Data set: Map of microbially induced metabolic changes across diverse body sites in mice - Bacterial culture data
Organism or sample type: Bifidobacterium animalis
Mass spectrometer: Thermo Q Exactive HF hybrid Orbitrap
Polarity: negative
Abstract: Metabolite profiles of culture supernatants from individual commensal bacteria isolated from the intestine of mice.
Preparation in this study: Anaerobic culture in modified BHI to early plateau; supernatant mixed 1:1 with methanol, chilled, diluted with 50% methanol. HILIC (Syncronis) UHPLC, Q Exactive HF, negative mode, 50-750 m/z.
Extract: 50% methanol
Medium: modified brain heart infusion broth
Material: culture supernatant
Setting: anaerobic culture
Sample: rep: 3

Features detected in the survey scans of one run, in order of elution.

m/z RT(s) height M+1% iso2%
91.028 211 6.7e4 - -
89.040 211 3.3e4 - -
89.019 211 1.4e4 - -
160.061 212 4.3e4 - -
144.045 212 1.7e4 - -
59.996 213 2.4e4 - -
189.033 213 1.6e4 - -
90.028 213 1.3e4 - -
240.134 213 7.2e4 13 -
193.815 213 3.1e4 - -
180.878 213 2.6e4 - -
276.110 213 1.2e4 - -
330.165 213 1.1e4 - -
273.901 213 1.1e4 - -
89.008 214 7.7e4 - -
98.949 214 2.7e4 - -
274.118 214 1.8e4 - -
89.018 214 1.3e4 - -
89.040 215 7.8e4 - -
201.801 215 6.1e4 - -
124.954 215 3.3e4 - -
227.959 215 1.2e4 - -
96.960 216 5.3e4 - -
243.080 216 1.8e4 - -
89.029 216 1.6e4 - -
346.103 216 1.6e4 - -
89.006 216 1.3e4 - -
144.959 216 2.3e4 - -
217.011 216 2.2e4 - -
220.064 216 2.1e4 - -
244.849 216 1.3e4 - -
238.020 216 1.3e4 - -
362.134 216 1.3e4 - -
186.954 216 1.3e4 - -
330.075 216 1.2e4 - -
309.081 216 1.1e4 - -
89.040 217 5.7e4 - -
195.811 217 4.0e4 - -
246.846 217 1.5e4 - -
89.031 217 1.1e4 - -
89.008 218 7.4e4 - -
174.076 218 3.4e4 - -
173.045 218 1.7e4 - -
101.924 218 1.3e4 - -
102.019 219 5.9e4 - -
89.042 219 1.2e4 - -
241.972 220 5.4e4 - -
206.048 220 3.6e4 - -
174.040 220 2.8e4 - -
318.108 220 2.5e4 - -
263.123 220 1.9e4 - -
289.103 220 1.4e4 - -
235.048 220 1.3e4 - -
285.105 220 1.2e4 - -
241.079 220 1.2e4 - -
379.134 220 7.3e4 14 -
107.025 220 3.2e4 - -
272.103 220 3.1e4 - -
306.069 220 3.0e4 - -
155.082 220 2.3e4 - -
257.030 220 1.4e4 - -
353.155 220 1.3e4 - -
422.116 220 1.3e4 - -
399.150 221 3.1e4 18 -
258.108 221 3.1e4 - -
284.087 221 2.5e4 - -
221.053 221 2.3e4 - -
373.171 221 1.6e4 - -
415.043 221 1.3e4 - -
343.022 221 1.2e4 - -
94.004 222 7.9e4 - -
267.058 222 5.7e4 10 -
311.085 222 4.4e4 - -
245.965 222 2.9e4 - -
200.068 222 1.9e4 - -
298.996 222 1.8e4 - -
100.915 222 1.7e4 - -
199.977 222 1.7e4 - -
138.055 222 1.5e4 - -
89.030 222 1.5e4 - -
236.092 222 1.1e5 13 -
236.041 222 2.9e4 - -
196.072 223 1.4e4 - -
231.043 223 1.4e4 - -
219.012 223 1.1e4 - -
155.034 224 6.3e4 - -
89.018 224 1.5e4 - -
296.955 224 1.2e4 - -
321.108 224 1.2e4 - -
398.101 224 1.2e4 - -
89.030 224 1.2e4 - -
306.093 224 4.5e4 - -
250.950 224 4.4e4 - -
152.022 224 2.5e4 - -
119.036 224 2.0e4 - -
174.022 224 2.0e4 - -
263.038 224 1.9e4 - -
173.007 224 1.3e4 - -
269.113 224 1.1e4 - -
162.022 225 1.0e5 - -
116.035 225 8.4e4 - -
89.008 225 6.6e4 - -
165.041 225 1.1e4 - -
222.810 226 4.4e4 - -
89.040 226 7.0e4 - -
227.959 226 1.5e4 - -
216.087 227 1.5e4 - -
367.149 227 1.3e4 - -
317.124 227 1.2e4 - -
226.017 227 1.1e4 - -
89.018 228 1.3e4 - -
231.076 228 2.6e4 - -
247.107 228 1.8e4 - -
98.939 229 9.9e4 - -
215.103 229 5.1e4 - -
266.825 230 2.0e4 - -
151.947 230 1.2e4 - -
285.054 230 1.6e4 - -
70.029 230 1.2e4 - -
224.936 230 1.2e4 - -
305.916 230 1.1e4 - -
93.045 231 1.0e5 5 -
93.009 231 7.4e4 - -
147.029 231 1.1e4 - -
230.066 232 2.7e4 - -
309.173 232 2.1e4 - -
269.853 232 1.6e4 - -
272.871 232 1.2e4 - -
198.076 232 1.2e4 - -
159.077 233 9.8e4 6 -
89.040 233 5.4e4 - -
283.102 233 4.5e4 12 -
182.873 233 4.4e4 - -
249.807 233 3.9e4 - -
270.941 233 3.3e4 - -
267.855 233 2.7e4 - -
193.071 233 2.0e4 - -
225.913 233 1.3e4 - -
100.952 233 1.1e4 - -
129.016 233 8.4e4 - -
222.810 233 5.9e4 - -
312.191 233 5.6e4 - -
176.874 233 2.5e4 - -
227.959 233 1.6e4 - -
353.199 233 1.4e4 - -
290.862 234 3.1e4 - -
229.047 234 2.9e4 - -
325.118 234 2.5e4 25 -
299.033 234 2.1e4 - -
216.821 234 1.3e4 - -
89.008 235 6.1e4 - -
256.093 235 5.7e4 10 -
300.118 235 2.0e4 - -
182.873 235 5.4e4 - -
249.807 235 4.1e4 - -
156.066 235 2.8e4 - -
239.827 235 2.3e4 - -
236.894 235 2.2e4 - -
246.064 235 1.3e4 - -
137.966 235 1.2e4 - -
251.851 235 1.2e4 - -
325.102 235 1.1e4 - -
158.900 236 9.3e4 - -
206.853 236 5.8e4 - -
293.178 236 3.9e4 - -
262.833 236 3.7e4 - -
155.906 236 3.6e4 - -
183.847 236 3.5e4 - -
185.844 236 2.6e4 - -
196.097 236 2.5e4 - -
169.988 236 2.4e4 - -
214.934 236 2.4e4 - -
201.926 236 2.3e4 - -
203.905 236 2.2e4 - -
285.839 236 2.2e4 - -
208.851 236 2.0e4 - -
313.868 236 2.0e4 - -
268.821 236 1.9e4 - -
259.900 236 1.8e4 - -
179.879 236 1.7e4 - -
200.880 236 1.5e4 - -
97.968 236 1.4e4 - -
183.885 236 1.3e4 - -
258.923 236 1.2e4 - -
201.876 236 1.1e4 - -
229.860 237 3.9e4 - -
245.816 237 2.6e4 - -
121.913 237 2.2e4 - -
274.857 237 1.9e4 - -
260.020 237 1.8e4 - -
343.080 237 1.4e4 - -
304.046 237 1.3e4 - -
271.901 237 1.1e4 - -
187.071 237 6.7e4 - -
114.055 237 6.2e4 - -
116.920 238 9.7e4 - -
264.086 238 1.1e4 - -
184.072 239 5.3e4 - -
276.053 239 4.4e4 - -
216.087 239 4.2e4 - -
